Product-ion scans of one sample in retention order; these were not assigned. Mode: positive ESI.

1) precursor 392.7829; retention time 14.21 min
	113.060 40
	121.124 35
	148.998 1000
	150.049 131
	167.037 310
	180.104 30
	249.098 30
	251.070 27
	260.025 61
	260.944 71
	267.090 71
	279.049 457
	280.071 81
	281.126 57
	291.157 64
	305.140 32
	306.273 32
	309.180 35
	356.097 75
	374.248 117
	375.244 331
	376.256 59

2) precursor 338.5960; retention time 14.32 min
	107.077 53
	121.128 65
	125.114 44
	128.130 44
	135.121 131
	137.139 44
	149.100 130
	151.187 44
	163.162 111
	177.170 98
	191.139 76
	198.158 51
	205.206 61
	219.181 83
	226.205 53
	233.204 66
	254.138 67
	268.300 46
	303.289 1000
	304.279 211
	321.290 952
	322.332 207

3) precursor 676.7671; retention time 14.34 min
	218.105 89
	232.138 49
	236.112 23
	336.124 280
	337.143 58
	350.159 663
	351.187 113
	352.233 20
	354.109 22
	368.141 44
	449.235 82
	450.192 40
	454.209 25
	463.259 221
	464.207 53
	472.185 27
	563.276 1000
	564.270 259
	565.302 47
	646.329 49
	658.401 24

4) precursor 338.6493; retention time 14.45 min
	121.119 114
	135.073 72
	137.154 55
	149.125 84
	163.125 157
	170.944 67
	177.164 53
	195.183 56
	198.178 95
	205.228 72
	223.022 62
	247.237 62
	254.193 72
	268.303 68
	280.277 78
	296.310 66
	303.292 916
	304.292 138
	318.985 67
	319.170 93
	321.262 1000
	322.259 187

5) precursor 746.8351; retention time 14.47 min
	224.030 29
	246.081 79
	264.105 44
	378.210 949
	379.236 192
	380.147 26
	396.192 61
	505.260 319
	506.299 93
	619.313 1000
	620.302 290
	621.340 47
	686.428 50
	687.362 27

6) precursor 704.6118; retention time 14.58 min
	232.105 132
	250.088 30
	350.203 24
	364.201 1000
	365.201 211
	366.160 41
	382.179 76
	383.176 25
	477.269 315
	478.246 40
	591.300 820
	592.250 181
	593.261 39
	684.342 25

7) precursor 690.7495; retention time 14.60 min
	210.147 29
	218.108 36
	232.081 101
	250.117 21
	350.151 641
	351.198 131
	364.185 341
	365.199 109
	368.161 63
	463.241 214
	464.287 41
	477.255 150
	478.278 22
	577.261 1000
	578.255 252
	579.279 52
	623.330 23
	647.298 21
	688.375 66

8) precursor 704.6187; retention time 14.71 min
	210.136 22
	232.139 132
	250.102 38
	350.218 24
	364.184 1000
	365.178 203
	366.167 24
	382.210 79
	429.014 28
	477.253 228
	478.237 84
	495.278 27
	591.305 870
	592.275 206
	593.316 61
	604.261 21
	684.290 20

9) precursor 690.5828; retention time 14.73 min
	218.059 25
	232.109 105
	233.101 38
	250.128 41
	350.148 752
	351.157 107
	364.162 487
	365.174 65
	368.195 57
	382.238 50
	463.251 255
	464.223 51
	477.272 117
	478.376 34
	491.345 20
	563.402 30
	577.276 1000
	578.253 252
	579.272 74
	591.413 21
	592.340 21
	688.250 97

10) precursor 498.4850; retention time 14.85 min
	175.122 188
	283.141 48
	342.197 318
	360.224 129
	368.186 73
	369.213 69
	370.194 61
	386.184 595
	387.213 124
	436.245 75
	437.222 54
	438.258 55
	444.244 194
	445.283 93
	454.245 134
	457.116 96
	462.241 648
	463.230 172
	479.284 73
	480.211 1000
	481.228 318
	482.347 45

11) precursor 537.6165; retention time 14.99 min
	197.123 127
	213.107 119
	227.171 26
	255.121 1000
	256.067 88
	331.132 23
	425.221 28
	441.231 34
	468.160 22
	491.381 43
	493.219 35
	497.215 298
	510.970 32
	518.149 34
	519.208 30
	520.003 27
	521.438 21
	529.303 22

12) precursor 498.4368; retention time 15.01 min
	175.068 257
	176.160 73
	283.212 100
	288.099 64
	324.184 86
	342.176 301
	343.228 105
	360.158 233
	386.233 215
	387.221 102
	436.213 183
	437.327 86
	444.222 418
	445.180 93
	454.182 195
	455.228 74
	457.124 289
	462.204 695
	463.221 224
	479.140 98
	480.190 1000
	481.245 334

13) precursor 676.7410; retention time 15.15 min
	218.056 59
	232.136 52
	236.022 38
	336.156 415
	337.123 51
	350.169 708
	351.155 155
	352.187 23
	354.104 34
	368.191 49
	449.240 132
	463.191 240
	464.216 51
	481.186 21
	535.342 20
	563.283 1000
	564.259 239
	565.215 24
	576.273 20

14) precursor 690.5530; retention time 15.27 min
	218.126 45
	232.129 151
	250.146 40
	350.150 786
	351.143 137
	364.184 456
	365.205 59
	368.156 88
	382.225 44
	463.261 267
	464.243 36
	477.269 148
	478.235 26
	481.182 26
	563.241 33
	577.250 1000
	578.243 229
	579.245 56
	653.398 21
	687.334 55
	688.364 133

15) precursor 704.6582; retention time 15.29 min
	232.113 142
	250.053 22
	364.185 1000
	365.179 201
	366.211 31
	382.135 71
	477.295 289
	478.269 71
	495.324 22
	591.290 823
	592.259 232
	593.249 50
	684.407 48

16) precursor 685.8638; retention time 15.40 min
	355.147 150
	398.090 153
	405.084 166
	438.272 194
	515.248 268
	544.960 219
	552.774 303
	616.335 159
	626.221 180
	638.428 312
	640.076 258
	640.381 947
	641.316 215
	657.459 158
	663.376 153
	666.335 287
	667.517 428
	668.417 1000
	669.148 368
	681.522 173
	682.615 187
	683.373 188

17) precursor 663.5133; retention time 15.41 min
	336.156 60
	495.275 321
	496.259 187
	549.320 88
	551.325 903
	552.291 332
	607.317 1000
	608.302 313

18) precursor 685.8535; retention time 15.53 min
	196.116 137
	210.105 227
	282.272 68
	474.178 75
	504.272 153
	523.304 73
	561.178 75
	597.397 84
	599.310 97
	608.553 115
	612.242 75
	615.585 171
	636.805 98
	640.206 383
	641.278 178
	643.231 78
	652.341 105
	667.428 145
	668.338 1000
	668.912 80
	669.257 94
	682.410 84

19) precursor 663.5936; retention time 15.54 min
	336.135 83
	337.219 22
	449.216 25
	495.305 272
	496.288 262
	549.280 148
	550.306 31
	551.308 795
	552.270 373
	607.309 1000
	608.318 290
	609.276 25

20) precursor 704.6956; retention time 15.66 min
	210.076 35
	232.080 115
	364.173 982
	365.166 222
	366.243 29
	382.212 81
	477.259 329
	478.320 90
	479.323 32
	495.232 40
	591.291 1000
	592.312 206
	593.316 33

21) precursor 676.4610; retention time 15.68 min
	218.093 94
	232.134 62
	236.074 39
	336.137 309
	337.141 56
	350.172 656
	351.142 135
	352.138 28
	354.143 22
	368.187 49
	449.222 112
	450.260 29
	463.264 267
	464.221 27
	563.248 1000
	564.250 191
	565.223 47
	631.270 23
	657.362 32

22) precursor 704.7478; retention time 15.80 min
	232.099 150
	233.100 32
	250.149 32
	350.171 24
	364.145 1000
	365.199 227
	366.200 35
	382.235 79
	477.299 296
	478.270 58
	495.282 45
	591.294 943
	592.289 243
	593.248 29

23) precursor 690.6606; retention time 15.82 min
	218.157 35
	232.110 96
	233.141 25
	250.150 26
	350.164 813
	351.160 155
	352.180 24
	364.182 382
	365.177 75
	366.232 30
	368.125 40
	382.151 32
	463.262 258
	464.243 65
	477.269 132
	563.253 22
	577.281 1000
	578.261 249
	579.213 48
	687.330 27
	688.349 127

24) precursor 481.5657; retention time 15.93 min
	325.151 132
	326.200 23
	341.136 23
	355.201 1000
	356.193 203
	453.266 47

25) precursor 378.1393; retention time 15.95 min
	157.125 510
	159.099 763
	171.069 1000
	173.126 112
	185.050 201
	197.053 214
	199.151 238
	209.162 109
	211.032 195
	213.110 205
	227.181 155
	251.134 332
	253.173 680
	254.151 139
	255.164 175
	281.200 234
	293.116 640
	294.141 120
	295.146 286
	297.221 156
	309.233 287
	321.094 115

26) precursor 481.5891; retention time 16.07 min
	217.239 23
	239.195 22
	245.147 26
	283.123 191
	315.116 21
	325.039 72
	325.266 68
	326.316 31
	327.247 24
	341.239 26
	350.118 25
	353.173 24
	355.194 1000
	356.172 182
	370.995 23
	423.283 29
	439.057 31
	448.378 31
	453.256 58
	462.295 25
	463.188 37
	464.442 47

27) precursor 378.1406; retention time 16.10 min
	131.047 283
	143.026 228
	145.078 417
	157.053 322
	159.104 882
	171.070 988
	183.077 208
	185.176 217
	195.122 450
	199.068 243
	250.142 482
	251.120 858
	252.205 355
	253.135 763
	283.230 371
	293.164 1000
	294.169 308
	295.207 524
	297.257 310
	307.182 297
	309.222 533
	361.351 199

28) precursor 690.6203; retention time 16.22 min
	218.073 30
	232.139 92
	250.104 20
	350.148 563
	351.199 158
	364.182 414
	365.208 71
	366.222 23
	368.196 66
	463.245 211
	464.198 51
	477.317 88
	577.271 1000
	578.238 244
	579.266 41
	688.272 110

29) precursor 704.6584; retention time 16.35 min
	210.167 21
	232.136 130
	233.111 23
	250.137 24
	350.141 22
	364.194 1000
	365.176 193
	382.156 77
	477.243 224
	478.221 54
	591.301 796
	592.300 177
	593.269 30

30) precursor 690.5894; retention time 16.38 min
	218.124 36
	232.100 103
	350.159 752
	351.187 152
	352.184 35
	364.165 404
	365.229 89
	368.135 69
	382.271 38
	463.240 252
	464.277 32
	477.227 104
	481.223 28
	517.414 34
	577.277 1000
	578.250 268
	579.301 32
	688.321 264

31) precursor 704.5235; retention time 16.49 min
	232.091 92
	233.111 33
	250.150 44
	350.107 33
	364.184 1000
	365.140 191
	366.165 48
	382.137 73
	419.191 83
	420.168 29
	477.244 277
	478.288 87
	569.329 124
	570.381 35
	591.286 694
	592.282 208
	684.327 56

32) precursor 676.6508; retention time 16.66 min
	218.076 94
	232.106 75
	236.127 24
	336.145 316
	337.082 25
	350.177 653
	351.166 162
	354.154 30
	368.118 63
	369.207 28
	449.260 111
	463.223 199
	464.182 33
	481.215 32
	549.277 20
	563.245 1000
	564.290 277
	565.329 35
	631.300 42
	632.263 31

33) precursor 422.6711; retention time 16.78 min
	134.105 156
	148.102 119
	162.130 20
	195.112 37
	296.224 28
	322.204 77
	336.242 1000
	337.257 357
	338.243 48
	350.236 154
	351.260 84
	377.232 41
	378.302 24
	405.197 22

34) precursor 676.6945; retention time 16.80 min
	218.052 105
	232.120 53
	336.142 272
	337.059 31
	350.163 559
	351.152 138
	354.142 46
	368.085 74
	449.221 92
	463.236 229
	464.209 57
	563.269 1000
	564.252 228
	565.061 23
	565.321 43
	577.349 28

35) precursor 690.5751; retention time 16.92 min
	218.043 34
	232.060 87
	350.177 707
	351.146 133
	364.176 452
	365.175 120
	366.136 41
	368.199 61
	382.246 50
	463.248 249
	464.281 52
	477.251 142
	478.347 26
	481.227 26
	577.259 1000
	578.251 222
	579.236 67
	646.355 21
	688.362 206

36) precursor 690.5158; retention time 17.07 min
	218.137 26
	232.129 86
	350.184 602
	351.154 122
	352.167 32
	364.190 377
	365.152 85
	368.216 26
	382.160 46
	463.275 176
	464.225 51
	477.257 133
	478.273 35
	577.251 1000
	578.265 155
	579.339 27
	591.253 23
	688.305 219

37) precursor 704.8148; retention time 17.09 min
	232.108 122
	233.063 22
	350.252 25
	364.193 1000
	365.171 241
	366.167 53
	382.194 83
	383.220 21
	477.242 274
	478.251 61
	495.229 29
	577.276 26
	591.282 854
	592.293 203
	593.305 52

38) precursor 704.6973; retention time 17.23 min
	232.049 109
	250.070 27
	364.175 1000
	365.165 224
	366.164 43
	382.144 67
	477.245 285
	478.266 78
	577.220 24
	591.268 884
	592.275 218
	593.277 48

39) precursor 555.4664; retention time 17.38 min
	283.272 143
	325.178 164
	327.114 351
	371.160 907
	388.713 165
	399.303 144
	405.232 210
	441.085 151
	455.928 140
	463.709 148
	493.095 267
	494.299 186
	497.218 137
	509.406 135
	511.255 588
	520.519 194
	521.363 181
	537.203 403
	537.568 219
	538.374 1000
	539.045 260
	539.325 315

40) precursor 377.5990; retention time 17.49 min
	171.140 68
	183.095 127
	185.069 62
	195.068 84
	197.134 68
	199.154 59
	209.112 56
	213.149 84
	227.202 83
	237.116 75
	251.155 374
	252.141 85
	253.137 240
	254.156 63
	269.152 103
	279.158 66
	283.213 233
	293.195 1000
	294.183 213
	297.245 115
	307.211 227
	335.209 71

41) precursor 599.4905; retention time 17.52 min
	240.178 378
	271.211 288
	371.056 339
	397.078 298
	411.241 267
	415.205 807
	421.053 431
	486.587 281
	512.227 522
	514.164 286
	517.272 290
	537.302 260
	543.357 654
	555.194 1000
	556.158 600
	560.460 291
	562.317 330
	570.366 356
	580.552 400
	581.025 406
	581.474 592
	582.431 389

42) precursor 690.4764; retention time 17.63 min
	218.101 40
	219.025 24
	232.163 111
	250.083 21
	350.162 766
	351.146 111
	352.113 40
	364.173 409
	365.213 95
	368.180 71
	382.181 24
	432.011 21
	463.258 252
	464.224 61
	477.233 106
	478.343 21
	481.249 20
	563.312 30
	577.259 1000
	578.267 268
	579.211 51
	688.316 386

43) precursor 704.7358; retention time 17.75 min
	210.127 25
	232.128 105
	233.126 21
	250.096 54
	350.097 23
	364.192 1000
	365.147 142
	366.152 31
	382.200 55
	477.269 272
	478.282 83
	591.312 946
	592.316 191
	593.281 32
	681.680 27

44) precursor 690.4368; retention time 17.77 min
	218.083 41
	232.067 115
	233.083 46
	250.160 43
	350.180 857
	351.173 172
	352.181 39
	364.179 475
	365.156 56
	368.144 71
	382.171 51
	463.232 273
	464.334 45
	477.223 115
	478.196 51
	563.251 32
	577.283 1000
	578.267 201
	579.350 56
	646.320 34
	687.331 41
	688.310 318

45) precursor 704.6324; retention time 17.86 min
	232.076 121
	250.211 22
	364.175 1000
	365.175 233
	366.154 23
	382.209 64
	383.286 31
	409.304 23
	477.265 330
	478.259 63
	577.297 23
	591.299 861
	592.276 237
	593.365 44
	602.791 21
	684.237 31
	685.275 23
	686.428 20

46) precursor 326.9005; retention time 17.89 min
	155.161 71
	175.011 65
	185.105 58
	186.217 1000
	187.131 89
	198.943 122
	221.991 57
	243.022 68
	243.939 92
	257.140 56
	263.028 54
	265.132 108
	271.026 71
	276.084 71
	282.226 87
	291.031 62
	299.154 51
	302.168 54
	303.744 109
	306.004 60
	306.226 60
	311.195 73

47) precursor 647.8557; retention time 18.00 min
	235.033 136
	291.070 143
	311.137 32
	329.065 80
	330.110 32
	347.146 159
	367.101 40
	368.136 40
	385.195 330
	386.225 150
	403.201 67
	423.208 32
	441.261 1000
	442.218 230
	443.249 79
	463.307 35
	480.213 34
	535.191 86
	591.320 677
	592.308 185
	600.103 48
	628.618 59

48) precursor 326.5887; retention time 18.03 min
	103.085 62
	184.204 52
	186.242 1000
	187.178 137
	196.084 55
	226.897 83
	234.928 56
	245.991 63
	269.279 90
	271.136 137
	272.147 114
	286.209 122
	292.115 130
	296.919 80
	298.303 80
	303.857 89
	305.022 81
	306.148 104
	309.238 54
	319.147 73
	321.709 103
	323.801 150

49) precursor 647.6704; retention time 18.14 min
	234.957 110
	273.013 107
	291.044 222
	298.022 97
	329.134 171
	347.196 278
	367.139 117
	382.866 65
	385.185 278
	403.195 68
	423.155 85
	441.256 1000
	442.233 250
	512.501 59
	535.365 104
	545.209 61
	556.010 67
	591.333 506
	592.354 469
	603.326 162
	611.336 62
	627.402 58

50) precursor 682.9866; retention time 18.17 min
	210.109 1000
	211.121 167
	228.086 646
	229.248 65
	355.008 129
	358.838 63
	429.008 180
	432.335 66
	455.247 260
	456.235 77
	473.171 70
	569.134 94
	569.337 182
	623.084 63
	648.665 103
	654.446 127
	661.349 80
	663.927 86
	664.394 85
	664.558 76
	665.403 215
	666.619 870

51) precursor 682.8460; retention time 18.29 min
	210.091 768
	211.135 119
	214.138 51
	228.133 488
	429.020 174
	455.242 108
	456.204 91
	569.300 321
	570.270 86
	577.237 51
	599.177 72
	625.221 97
	641.413 56
	654.415 141
	655.417 71
	662.714 67
	664.809 55
	665.308 1000
	666.312 466
	666.642 391
	667.173 68
	669.559 61

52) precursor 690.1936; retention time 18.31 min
	218.080 60
	232.048 99
	350.120 455
	351.240 97
	364.142 394
	365.313 45
	368.193 96
	392.212 33
	463.312 87
	464.244 49
	477.249 45
	491.299 37
	577.274 912
	578.401 147
	590.215 39
	643.576 55
	646.289 42
	660.959 49
	668.480 47
	670.972 42
	671.368 68
	688.302 1000

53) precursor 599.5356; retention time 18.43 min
	321.960 279
	334.108 429
	379.241 293
	488.741 328
	493.332 269
	501.290 238
	520.522 333
	524.180 520
	541.533 252
	545.459 510
	551.929 1000
	552.928 313
	554.501 528
	555.197 691
	557.711 240
	566.243 258
	568.784 252
	573.086 246
	576.054 477
	581.188 344
	582.710 259
	591.647 225

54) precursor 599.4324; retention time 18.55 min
	201.240 280
	243.991 334
	373.960 525
	383.211 399
	405.147 281
	423.210 357
	431.014 398
	449.225 305
	491.168 445
	504.241 386
	525.218 800
	537.618 444
	551.920 319
	552.888 385
	553.567 481
	555.304 1000
	564.132 687
	570.680 274
	572.691 498
	578.397 270
	585.709 280
	588.297 317

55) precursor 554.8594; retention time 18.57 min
	361.782 558
	362.841 566
	363.815 446
	454.190 602
	455.201 1000
	472.480 293
	475.047 546
	493.937 467
	494.418 359
	496.841 343
	497.003 342
	497.272 287
	508.399 583
	508.769 291
	509.821 837
	510.766 418
	511.170 493
	525.161 352
	528.190 306
	534.526 514
	536.151 403
	536.330 319

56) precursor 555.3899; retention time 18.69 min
	335.179 436
	362.884 917
	455.174 1000
	457.063 402
	492.582 643
	495.487 445
	495.812 448
	497.598 511
	498.704 343
	501.662 366
	505.451 409
	508.397 518
	511.414 519
	518.265 366
	521.870 612
	523.051 330
	533.058 464
	534.033 350
	536.587 445
	539.032 360
	552.601 906
	553.641 963

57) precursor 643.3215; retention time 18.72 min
	197.129 475
	271.084 507
	347.273 568
	380.303 482
	463.684 989
	515.553 480
	519.887 575
	523.929 605
	542.654 785
	551.849 546
	553.214 490
	555.179 586
	568.643 488
	577.522 755
	581.291 1000
	598.343 723
	599.267 608
	602.403 759
	603.649 632
	607.866 465
	619.015 845
	638.598 491

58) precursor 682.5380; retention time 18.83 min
	210.078 246
	215.116 30
	228.090 111
	229.145 27
	328.147 29
	381.994 25
	427.260 30
	455.203 37
	456.156 26
	471.304 31
	473.007 26
	534.615 25
	569.277 86
	570.312 31
	603.242 31
	612.210 27
	651.959 27
	654.380 90
	664.739 24
	665.315 1000
	666.273 189
	667.354 50

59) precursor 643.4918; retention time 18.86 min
	176.960 213
	305.022 287
	411.022 200
	488.805 193
	542.546 311
	542.789 418
	544.972 193
	550.847 394
	557.865 306
	570.528 245
	576.553 261
	581.334 296
	582.327 319
	599.139 1000
	599.865 229
	601.415 433
	611.522 259
	614.435 187
	615.354 229
	624.852 346
	627.147 275
	627.933 313

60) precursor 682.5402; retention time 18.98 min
	210.154 191
	211.102 43
	228.062 48
	231.181 31
	340.177 23
	383.129 29
	455.230 63
	489.178 26
	569.228 79
	570.301 38
	577.258 22
	621.211 21
	621.483 23
	637.100 25
	654.457 24
	664.398 24
	665.287 1000
	666.328 119
	666.832 23
	667.363 24
	673.305 34
	677.111 21

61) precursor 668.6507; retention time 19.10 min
	186.053 34
	196.097 240
	210.125 1000
	211.195 137
	214.081 113
	228.125 421
	229.112 20
	299.178 21
	328.024 47
	359.147 37
	441.173 125
	455.253 185
	458.863 119
	473.179 85
	527.299 35
	555.258 247
	556.176 155
	640.257 57
	640.555 32
	641.266 70
	642.352 28
	646.115 48

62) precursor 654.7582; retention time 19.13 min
	185.803 87
	196.112 1000
	197.178 99
	197.991 111
	210.094 675
	214.086 267
	228.193 299
	289.959 56
	328.207 78
	332.147 63
	399.053 45
	427.305 107
	441.311 155
	442.084 161
	445.090 67
	513.271 59
	541.199 231
	568.151 54
	620.712 84
	626.376 138
	636.428 45
	640.177 47

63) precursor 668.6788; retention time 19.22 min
	185.990 68
	196.100 466
	210.088 1000
	210.249 263
	211.110 147
	213.866 110
	214.222 101
	228.119 626
	281.178 149
	328.084 110
	440.840 298
	441.256 281
	442.199 78
	442.434 74
	529.459 58
	555.055 108
	555.275 393
	620.280 109
	640.006 173
	640.405 432
	641.397 57
	645.772 171

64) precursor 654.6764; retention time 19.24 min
	186.073 88
	196.145 1000
	197.099 101
	210.158 371
	214.129 769
	215.034 141
	215.246 135
	240.990 89
	268.209 130
	426.991 145
	428.160 125
	441.314 199
	442.428 128
	491.866 197
	541.244 495
	542.129 149
	543.272 107
	620.678 95
	622.366 114
	626.291 270
	627.240 88
	643.147 159

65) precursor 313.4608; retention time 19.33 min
	103.021 93
	108.955 195
	109.120 162
	123.021 80
	125.029 222
	137.114 97
	139.009 310
	149.178 272
	155.051 80
	201.239 69
	213.085 238
	227.104 492
	239.201 1000
	244.053 248
	257.025 84
	257.304 513
	268.803 417
	276.051 85
	291.803 170
	295.301 90
	295.985 53
	311.865 186

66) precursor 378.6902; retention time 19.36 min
	157.009 221
	159.112 644
	171.064 683
	182.986 264
	197.214 400
	199.149 320
	211.112 198
	227.121 286
	251.156 462
	253.081 1000
	255.058 207
	267.155 339
	269.293 262
	283.260 362
	293.102 192
	294.137 236
	295.237 241
	296.211 192
	297.042 271
	309.207 414
	330.084 205
	334.101 524

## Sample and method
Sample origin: Fungi
Mass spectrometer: amaZon X
Study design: Crude extracts of many fungal strains isolated from plant root endosphere were profiled by UPLC-ESI-MS/MS for chemotaxonomy. Each run is a different strain in pure culture.
Preparation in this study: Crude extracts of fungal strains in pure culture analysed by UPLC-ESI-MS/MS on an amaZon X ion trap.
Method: UPLC-ESI-MS/MS, amaZon X
Setting: root endosphere isolate
Material: crude extract of pure fungal culture
Title: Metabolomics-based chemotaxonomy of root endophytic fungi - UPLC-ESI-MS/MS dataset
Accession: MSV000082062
